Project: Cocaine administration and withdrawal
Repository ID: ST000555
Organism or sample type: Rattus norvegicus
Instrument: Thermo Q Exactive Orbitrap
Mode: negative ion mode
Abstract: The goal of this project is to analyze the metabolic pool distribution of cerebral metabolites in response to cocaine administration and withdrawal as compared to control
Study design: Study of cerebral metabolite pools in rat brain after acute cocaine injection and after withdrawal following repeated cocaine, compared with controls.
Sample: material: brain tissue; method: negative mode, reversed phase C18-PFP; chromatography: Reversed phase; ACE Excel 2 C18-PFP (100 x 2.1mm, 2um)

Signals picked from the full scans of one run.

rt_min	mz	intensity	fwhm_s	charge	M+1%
4.10	399.4	6.3e3	3	-	-
4.11	399.2	6.9e3	5	-	-
4.11	585.4	6.2e3	3	1	52
4.12	274.1	3.5e4	2	1	17
4.12	143.1	2.7e4	2	1	11
4.12	607.1	6.3e3	3	1	42
4.13	141.1	1.4e4	2	-	-
4.13	838.5	1.4e4	4	-	-
4.13	443.3	6.8e3	4	-	-
4.13	629.5	6.7e3	3	1	23
4.13	906.4	2.2e4	2	1	49
4.13	296.7	2.1e4	2	-	-
4.13	544.4	1.5e4	2	1	31
4.13	679.9	1.3e4	2	-	-
4.13	442.3	1.3e4	2	-	-
4.13	819.2	9.4e3	2	1	52
4.13	700.7	9.1e3	2	-	-
4.13	297.2	9.0e3	2	1	27
4.13	305.2	8.6e3	2	1	33
4.13	930.5	7.8e3	3	-	-
4.13	294.1	7.4e3	2	-	-
4.13	617.3	6.0e3	2	1	50
4.14	870.0	2.2e4	3	-	-
4.14	695.9	1.2e4	2	1	21
4.14	469.3	1.0e4	2	1	42
4.14	197.2	8.2e3	3	-	-
4.14	616.5	8.2e3	4	-	-
4.14	655.1	7.9e3	1	-	-
4.14	629.0	7.0e3	6	1	22
4.14	417.2	7.0e3	3	-	-
4.14	360.2	6.5e3	2	-	-
4.15	127.0	6.2e3	2	-	-
4.16	768.4	8.5e3	3	-	-
4.17	253.2	6.4e3	5	-	-
4.17	466.3	1.3e4	2	1	35
4.17	528.4	8.9e3	3	1	32
4.17	549.6	7.3e3	3	-	-
4.17	524.2	7.2e3	2	-	-
4.18	250.7	1.9e4	3	-	-
4.18	502.3	1.2e4	2	1	34
4.18	589.4	8.3e3	2	1	39
4.18	314.3	6.9e3	2	-	-
4.18	792.1	6.0e3	3	-	-
4.18	550.0	5.8e3	5	-	-
4.20	332.2	7.3e3	3	-	-
4.20	235.2	6.9e3	3	-	-
4.20	535.3	6.5e3	2	1	42
4.20	385.0	2.6e4	2	1	31
4.20	257.2	6.8e3	3	-	-
4.21	493.3	1.2e4	3	1	36
4.21	338.2	6.0e3	2	-	-
4.22	653.6	9.5e3	3	-	-
4.22	468.3	6.3e3	2	-	-
4.22	355.2	6.1e3	2	-	-
4.23	871.8	2.4e4	2	1	69
4.23	206.8	6.9e3	5	-	-
4.23	596.4	6.7e3	3	1	53
4.23	349.2	6.0e3	4	-	-
4.24	719.9	7.3e3	3	-	-
4.25	413.3	1.2e4	2	-	-
4.26	602.8	1.9e4	1	-	-
4.28	281.1	3.0e4	2	1	23
4.28	431.3	2.2e4	2	1	25
4.28	253.1	7.0e3	4	-	-
4.28	434.2	1.8e4	5	1	36
4.28	357.2	9.8e3	4	1	31
4.28	456.3	8.4e3	2	1	42
4.30	329.3	8.2e3	2	-	-
4.30	571.5	8.2e3	2	1	31
4.30	274.2	5.8e3	2	-	-
4.31	502.2	1.1e4	2	1	32
4.31	347.3	8.8e3	2	-	-
4.32	471.3	1.9e4	2	1	33
4.32	299.1	8.8e3	2	1	31
4.32	484.4	6.2e3	2	-	-
4.32	487.3	1.4e4	2	1	36
4.32	404.3	1.0e4	2	-	-
4.33	314.1	1.1e4	2	1	27
4.33	442.2	6.2e3	3	1	39
4.33	336.0	6.0e3	4	-	-
4.34	410.3	2.3e4	4	1	25
4.34	445.3	1.5e4	3	-	-
4.34	414.3	1.4e4	3	-	-
4.34	397.3	7.2e3	2	-	-
4.34	467.4	6.8e3	5	-	-
4.34	183.1	6.1e3	5	-	-
4.35	745.1	1.2e4	2	1	20
4.35	211.1	7.4e3	3	-	-
4.36	252.1	9.7e3	3	-	-
4.36	227.2	8.8e3	6	-	-
4.36	477.3	5.8e3	3	-	-
4.36	226.1	1.4e4	2	-	-
4.36	351.2	1.3e4	2	-	-
4.36	329.4	7.6e3	4	-	-
4.37	242.2	1.0e4	2	-	-
4.37	342.1	6.7e3	4	-	-
4.37	438.3	5.9e3	6	-	-
4.38	229.1	3.1e4	2	1	14
4.38	206.1	9.1e3	2	-	-
4.40	307.2	3.1e4	2	1	17
4.40	413.2	1.5e4	2	-	-
4.40	391.1	1.3e4	2	1	31
4.40	436.2	7.1e3	8	-	-
4.40	496.5	6.0e3	3	-	-
4.41	331.2	2.8e4	2	1	23
4.41	346.1	1.1e4	2	-	-
4.42	297.3	1.3e4	2	1	24
4.42	350.2	8.2e3	2	-	-
4.42	330.2	7.2e3	2	-	-
4.43	955.4	1.5e4	2	1	50
4.43	311.2	8.4e3	2	-	-
4.44	188.2	3.1e4	2	-	-
4.44	189.1	1.4e4	2	-	-
4.45	235.3	3.0e4	2	-	-
4.45	493.3	2.4e4	2	1	39
4.45	304.2	1.7e4	2	1	25
4.45	466.3	1.4e4	2	-	-
4.45	528.4	1.0e4	2	-	-
4.45	263.7	9.7e3	2	-	-
4.45	808.7	9.3e3	4	-	-
4.45	154.1	7.3e3	2	-	-
4.45	550.4	7.0e3	4	-	-
4.46	970.7	1.3e4	4	-	-
4.46	239.2	8.6e3	3	-	-
4.46	515.2	7.9e3	2	-	-
4.47	959.2	7.7e3	3	-	-
4.47	355.3	7.5e3	2	-	-
4.48	354.2	1.0e4	2	-	-
4.49	437.2	6.1e3	4	-	-
4.50	955.0	1.7e4	3	1	50
4.50	915.6	7.1e3	3	-	-
4.51	795.9	9.2e3	3	-	-
4.51	447.3	6.0e3	3	-	-
4.51	235.3	2.9e4	2	-	-
4.51	528.3	2.9e4	2	1	34
4.51	515.3	2.1e4	2	1	32
4.51	263.7	1.5e4	2	-	-
4.51	550.3	1.1e4	3	1	43
4.51	599.2	8.1e3	3	-	-
4.51	621.1	7.4e3	3	-	-
4.51	285.3	6.7e3	2	-	-
4.51	449.3	6.1e3	2	-	-
4.52	424.3	2.7e4	2	-	-
4.52	897.5	8.8e3	4	-	-
4.52	390.3	6.4e3	4	-	-
4.53	355.3	1.8e4	2	-	-
4.53	392.3	1.1e4	2	-	-
4.53	461.3	5.9e3	3	-	-
4.54	166.1	1.9e4	2	-	-
4.54	367.2	9.9e3	3	-	-
4.55	425.1	1.3e4	3	1	21
4.55	466.3	8.2e3	2	-	-
4.55	607.5	6.2e3	4	1	64
4.55	244.1	6.1e3	2	-	-
4.55	211.2	1.4e4	2	-	-
4.55	436.2	1.3e4	2	1	32
4.56	951.7	1.4e4	3	1	70
4.56	174.2	8.0e3	2	-	-
4.56	246.2	7.9e3	3	-	-
4.56	285.2	7.1e3	2	-	-
4.58	283.3	1.1e4	3	-	-
4.58	505.4	9.8e3	2	1	42
4.58	215.2	8.7e3	2	-	-
4.59	307.2	1.1e4	2	1	31
4.59	403.3	1.0e4	4	-	-
4.59	356.5	9.2e3	10	-	-
4.59	869.0	7.2e3	4	-	-
4.59	337.3	8.3e3	3	-	-
4.59	251.0	8.3e3	12	-	-
4.59	557.9	8.2e3	6	-	-
4.60	476.3	8.0e3	2	-	-
4.61	446.3	1.4e4	4	-	-
4.61	530.1	7.1e3	3	-	-
4.62	452.2	2.2e4	5	1	34
4.62	262.1	1.8e4	2	-	-
4.62	474.3	1.8e4	6	-	-
4.62	209.1	1.1e4	2	-	-
4.62	278.2	8.5e3	2	-	-
4.62	366.2	8.3e3	4	-	-
4.62	579.9	8.2e3	4	1	42
4.62	264.2	7.1e3	2	-	-
4.62	388.3	6.2e3	4	-	-
4.62	187.2	6.5e3	4	-	-
4.62	210.2	6.0e3	2	-	-
4.63	621.4	2.5e4	2	1	48
4.63	424.3	2.0e4	4	-	-
4.63	250.6	7.6e3	5	-	-
4.63	529.6	6.8e3	4	-	-
4.64	315.2	7.7e3	3	-	-
4.65	377.0	3.6e4	2	1	32
4.65	587.0	2.8e4	2	1	52
4.65	609.4	1.7e4	2	1	49
4.65	338.2	1.2e4	3	-	-
4.65	586.3	1.1e4	3	-	-
4.65	236.2	7.7e3	2	-	-
4.65	463.4	7.2e3	2	1	40
4.65	653.1	7.0e3	3	-	-
4.65	631.2	6.8e3	3	-	-
4.65	400.0	6.1e3	2	-	-
4.66	399.0	1.1e4	2	-	-
